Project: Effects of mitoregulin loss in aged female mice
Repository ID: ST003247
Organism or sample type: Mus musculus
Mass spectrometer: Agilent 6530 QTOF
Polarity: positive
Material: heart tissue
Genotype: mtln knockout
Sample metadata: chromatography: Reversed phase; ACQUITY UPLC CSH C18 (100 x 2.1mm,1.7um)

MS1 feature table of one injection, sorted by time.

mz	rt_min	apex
305.200	0.81	7.3e3
773.444	0.81	6.8e3
950.535	0.81	4.0e3
270.205	0.81	3.8e3
956.605	0.81	3.8e3
298.098	0.81	2.8e3
321.894	0.81	2.5e3
506.806	0.81	2.4e3
675.428	0.81	2.0e3
357.104	0.81	1.9e3
480.306	0.81	1.9e3
279.116	0.82	1.8e4
621.381	0.82	9.4e3
868.553	0.82	9.1e3
394.236	0.82	7.7e3
787.459	0.82	7.3e3
260.186	0.82	6.7e3
286.195	0.82	6.1e3
593.322	0.82	5.3e3
242.086	0.82	3.9e3
542.240	0.82	2.5e3
681.373	0.82	2.3e3
359.080	0.82	2.0e3
498.210	0.83	2.7e4
528.817	0.83	1.1e4
263.135	0.83	8.2e3
392.252	0.83	7.3e3
397.794	0.83	7.1e3
376.268	0.83	6.9e3
604.297	0.83	6.4e3
413.934	0.83	6.1e3
268.111	0.83	5.6e3
482.331	0.83	5.2e3
482.237	0.83	4.7e3
309.537	0.83	4.7e3
1095.740	0.83	4.6e3
570.388	0.83	3.9e3
642.252	0.83	3.9e3
292.247	0.83	3.8e3
184.168	0.83	3.3e3
319.223	0.83	3.2e3
472.257	0.83	3.2e3
782.541	0.83	2.9e3
1089.672	0.83	2.3e3
1056.619	0.83	2.1e3
412.769	0.83	2.1e3
353.754	0.83	2.0e3
551.319	0.83	1.8e3
365.920	0.84	2.0e4
330.226	0.84	1.9e4
474.270	0.84	1.3e4
416.229	0.84	9.7e3
1007.689	0.84	9.6e3
264.203	0.84	7.6e3
254.095	0.84	7.2e3
263.686	0.84	6.9e3
528.377	0.84	6.6e3
263.936	0.84	5.0e3
362.247	0.84	3.5e3
327.049	0.84	2.2e3
794.581	0.84	1.9e3
492.258	0.86	1.6e4
535.823	0.86	1.2e4
447.277	0.86	4.9e3
1064.567	0.86	3.9e3
228.229	0.86	3.2e3
299.148	0.86	2.9e3
307.209	0.86	2.9e3
256.093	0.86	2.6e3
252.679	0.86	2.5e3
483.337	0.86	2.3e3
572.271	0.86	2.2e3
541.348	0.86	2.0e3
781.389	0.87	1.4e4
757.448	0.87	1.2e4
620.397	0.87	9.1e3
342.876	0.87	8.6e3
337.105	0.87	7.9e3
379.228	0.87	7.6e3
444.245	0.87	6.3e3
310.202	0.87	4.9e3
448.234	0.87	4.5e3
321.129	0.87	4.2e3
876.499	0.87	3.3e3
125.015	0.87	2.8e3
1070.637	0.87	2.7e3
126.102	0.87	2.7e3
237.106	0.87	2.6e3
402.284	0.87	2.5e3
198.149	0.87	2.1e3
405.278	0.87	2.0e3
618.313	0.87	2.0e3
920.525	0.88	1.9e4
926.595	0.88	1.6e4
428.229	0.88	9.4e3
384.583	0.88	7.7e3
613.398	0.88	5.6e3
343.219	0.88	5.3e3
904.551	0.88	5.0e3
887.475	0.88	4.7e3
258.188	0.88	3.4e3
223.488	0.88	3.3e3
700.411	0.88	3.1e3
209.062	0.88	3.0e3
558.378	0.88	2.8e3
409.242	0.88	2.7e3
149.070	0.88	2.6e3
428.301	0.88	2.4e3
332.238	0.88	2.3e3
296.182	0.88	2.2e3
159.065	0.88	2.2e3
838.543	0.89	2.5e4
611.391	0.89	1.6e4
207.057	0.89	9.1e3
612.243	0.89	8.4e3
280.188	0.89	6.9e3
670.406	0.89	6.1e3
329.063	0.89	3.6e3
755.433	0.89	2.8e3
426.783	0.89	2.2e3
251.120	0.89	1.9e3
399.593	0.90	2.0e4
468.199	0.90	1.9e4
576.370	0.90	1.6e4
388.242	0.90	1.5e4
421.273	0.90	9.6e3
1195.757	0.90	8.4e3
288.216	0.90	6.8e3
533.369	0.90	5.4e3
528.372	0.90	5.0e3
465.305	0.90	3.7e3
765.415	0.90	3.1e3
408.277	0.90	2.8e3
444.744	0.90	2.8e3
536.827	0.90	2.7e3
308.136	0.90	2.4e3
596.269	0.90	2.3e3
1151.729	0.90	2.3e3
506.276	0.90	2.3e3
574.286	0.92	2.7e4
403.931	0.92	1.3e4
469.330	0.92	8.8e3
671.415	0.92	4.0e3
216.193	0.92	4.0e3
334.235	0.92	3.3e3
422.266	0.92	3.0e3
314.230	0.93	1.0e4
257.682	0.93	9.0e3
515.348	0.93	7.1e3
277.105	0.93	5.2e3
627.408	0.93	4.1e3
423.262	0.93	3.7e3
200.164	0.93	3.7e3
433.261	0.93	3.0e3
364.240	0.93	2.8e3
274.187	0.93	2.7e3
124.084	0.93	2.5e3
352.583	0.93	2.1e3
414.603	0.93	2.1e3
469.173	0.94	7.2e3
405.795	0.94	7.1e3
581.379	0.94	6.5e3
112.086	0.94	5.1e3
393.247	0.94	4.3e3
470.327	0.94	3.3e3
397.242	0.94	2.9e3
419.277	0.94	2.0e3
282.146	0.95	1.3e4
171.148	0.95	1.1e4
343.221	0.95	4.7e3
539.385	0.95	4.4e3
283.166	0.95	3.8e3
471.186	0.95	3.4e3
785.480	0.95	2.3e3
321.223	0.96	2.0e4
214.179	0.96	5.1e3
484.826	0.96	2.7e3
299.705	0.96	2.4e3
685.458	0.96	2.4e3
626.436	0.96	2.1e3
502.303	0.97	7.1e3
329.207	0.97	4.4e3
625.440	0.97	4.3e3
597.408	0.97	3.9e3
752.508	0.97	3.1e3
492.803	0.97	3.0e3
592.840	0.97	2.6e3
589.382	0.97	2.2e3
495.340	0.97	1.9e3
224.124	0.99	2.1e4
520.818	0.99	1.7e4
429.236	0.99	1.6e4
517.355	0.99	8.5e3
399.773	0.99	7.3e3
235.172	0.99	5.6e3
1040.625	0.99	5.4e3
299.209	0.99	4.7e3
1310.790	0.99	4.0e3
881.552	0.99	2.9e3
449.293	0.99	2.5e3
437.269	1.00	2.5e4
857.464	1.00	2.2e4
657.398	1.00	8.3e3
677.413	1.00	8.3e3
515.337	1.00	6.4e3
586.346	1.00	6.0e3
451.945	1.00	4.3e3
438.272	1.00	3.7e3
895.420	1.00	3.2e3
284.176	1.00	2.8e3
236.164	1.00	2.3e3
530.378	1.00	2.1e3
1026.611	1.01	2.7e4
751.378	1.01	1.4e4
585.835	1.01	9.0e3
235.089	1.01	6.9e3
328.211	1.01	6.3e3
735.405	1.01	6.3e3
404.600	1.01	4.3e3
323.724	1.01	4.1e3
467.148	1.01	3.2e3
746.439	1.01	2.4e3
164.040	1.02	1.8e4
633.388	1.02	7.7e3
256.188	1.02	4.9e3
384.278	1.02	4.7e3
508.661	1.02	4.4e3
1209.771	1.02	3.8e3
422.595	1.02	3.8e3
814.545	1.02	3.0e3
546.337	1.02	2.7e3
328.283	1.02	2.3e3
605.893	1.03	2.1e4
437.938	1.03	8.4e3
1121.721	1.03	7.1e3
267.157	1.03	6.3e3
647.442	1.03	3.0e3
375.585	1.03	3.0e3
658.398	1.03	2.9e3
390.592	1.03	2.8e3
473.072	1.03	2.5e3
335.235	1.03	2.4e3
340.248	1.03	2.1e3
374.580	1.05	2.5e4
229.195	1.05	1.4e4
376.761	1.05	7.5e3
212.164	1.05	7.1e3
471.073	1.05	4.2e3
392.240	1.05	2.6e3
800.523	1.05	2.5e3
547.886	1.05	2.5e3
175.147	1.05	2.3e3
811.993	1.05	2.3e3
329.312	1.05	2.1e3
645.939	1.06	2.1e4
292.195	1.06	6.9e3
470.793	1.06	6.7e3
415.768	1.06	5.8e3
508.327	1.06	5.6e3
292.445	1.06	5.4e3
211.169	1.06	4.0e3
315.298	1.06	3.2e3
626.419	1.06	2.7e3
830.525	1.06	2.2e3
690.466	1.07	9.7e3
582.871	1.07	6.3e3
391.230	1.07	5.0e3
370.491	1.07	4.9e3
416.770	1.07	3.2e3
423.318	1.07	2.6e3
447.285	1.07	2.3e3
483.983	1.07	2.2e3
253.166	1.08	2.0e4
691.455	1.08	1.8e3
236.084	1.09	1.8e4
459.298	1.09	1.6e4
446.641	1.09	1.3e4
547.353	1.09	1.3e4
230.155	1.09	9.8e3
647.368	1.09	6.0e3
798.535	1.09	4.4e3
256.184	1.09	4.3e3
742.420	1.09	4.1e3
446.974	1.09	3.7e3
345.226	1.09	3.6e3
231.155	1.09	3.3e3
761.986	1.09	3.1e3
648.379	1.09	3.0e3
237.090	1.09	2.8e3
274.182	1.09	2.7e3
649.370	1.09	2.7e3
455.320	1.09	2.5e3
284.182	1.09	2.2e3
518.851	1.09	2.0e3
334.732	1.10	1.4e4
498.324	1.10	1.3e4
431.631	1.10	1.1e4
746.981	1.10	1.0e4
342.265	1.10	7.5e3
186.058	1.10	6.3e3
460.982	1.10	6.2e3
297.107	1.10	5.5e3
323.474	1.10	4.9e3
432.783	1.10	4.7e3
534.835	1.10	4.1e3
471.297	1.10	3.9e3
240.194	1.10	3.8e3
448.793	1.10	3.6e3
541.665	1.10	3.6e3
324.194	1.10	3.3e3
345.738	1.10	3.2e3
499.340	1.10	2.5e3
370.992	1.10	2.1e3
334.480	1.12	1.6e4
344.211	1.12	1.6e4
219.094	1.12	1.5e4
689.965	1.12	1.1e4
478.976	1.12	7.1e3
616.334	1.12	3.1e3
546.673	1.12	2.9e3
479.645	1.12	2.8e3
940.575	1.12	2.7e3
124.087	1.12	2.6e3
664.384	1.12	2.5e3
864.557	1.12	2.4e3
483.648	1.12	2.3e3
508.996	1.12	2.2e3
642.850	1.12	2.2e3
493.652	1.13	2.8e4
739.973	1.13	2.4e4
540.862	1.13	1.8e4
341.089	1.13	6.0e3
717.960	1.13	5.1e3
785.479	1.13	4.2e3
370.743	1.13	3.8e3
557.363	1.13	3.8e3
345.487	1.13	3.2e3
309.213	1.13	3.1e3
454.815	1.13	3.0e3
491.289	1.14	2.5e4
627.387	1.14	2.1e4
924.615	1.14	1.4e4
460.647	1.14	1.3e4
364.190	1.14	1.0e4
447.789	1.14	7.9e3
360.577	1.14	7.2e3
314.201	1.14	5.9e3
981.569	1.14	5.8e3
448.285	1.14	5.1e3
263.122	1.14	4.4e3
494.655	1.14	4.2e3
426.322	1.14	2.1e3
734.430	1.14	2.0e3
570.827	1.15	2.0e4
440.799	1.15	5.0e3
727.423	1.15	4.1e3
308.877	1.15	2.8e3
225.195	1.15	2.6e3
477.806	1.15	2.4e3
373.995	1.15	2.4e3
473.288	1.16	1.3e4
662.407	1.16	9.7e3
362.227	1.16	4.6e3
579.677	1.16	2.1e3
485.617	1.16	2.0e3
638.289	1.18	2.7e4
546.284	1.18	2.3e4
537.261	1.18	1.4e4
474.284	1.19	1.3e4
633.301	1.19	2.6e3
639.394	1.19	2.0e3
635.315	1.20	1.9e4
368.280	1.20	1.5e4
798.517	1.20	3.8e3
489.304	1.21	2.3e4
1140.641	1.21	7.6e3
1334.891	1.21	6.3e3
279.123	1.21	5.2e3
576.292	1.21	3.5e3
528.299	1.21	2.9e3
709.306	1.21	2.4e3
127.039	1.22	4.7e3
533.323	1.22	3.8e3
147.066	1.22	2.3e3
145.050	1.22	2.3e3
782.486	1.22	1.9e3
135.080	1.24	2.2e4
277.106	1.24	7.3e3
1079.710	1.24	6.1e3
530.346	1.24	4.8e3
835.425	1.24	4.7e3
896.575	1.24	2.4e3
1323.803	1.24	2.0e3
285.290	1.24	1.8e3
500.811	1.24	1.8e3
344.279	1.25	1.8e4
664.327	1.25	4.7e3
580.360	1.25	3.5e3
212.152	1.25	2.5e3
269.112	1.25	2.4e3
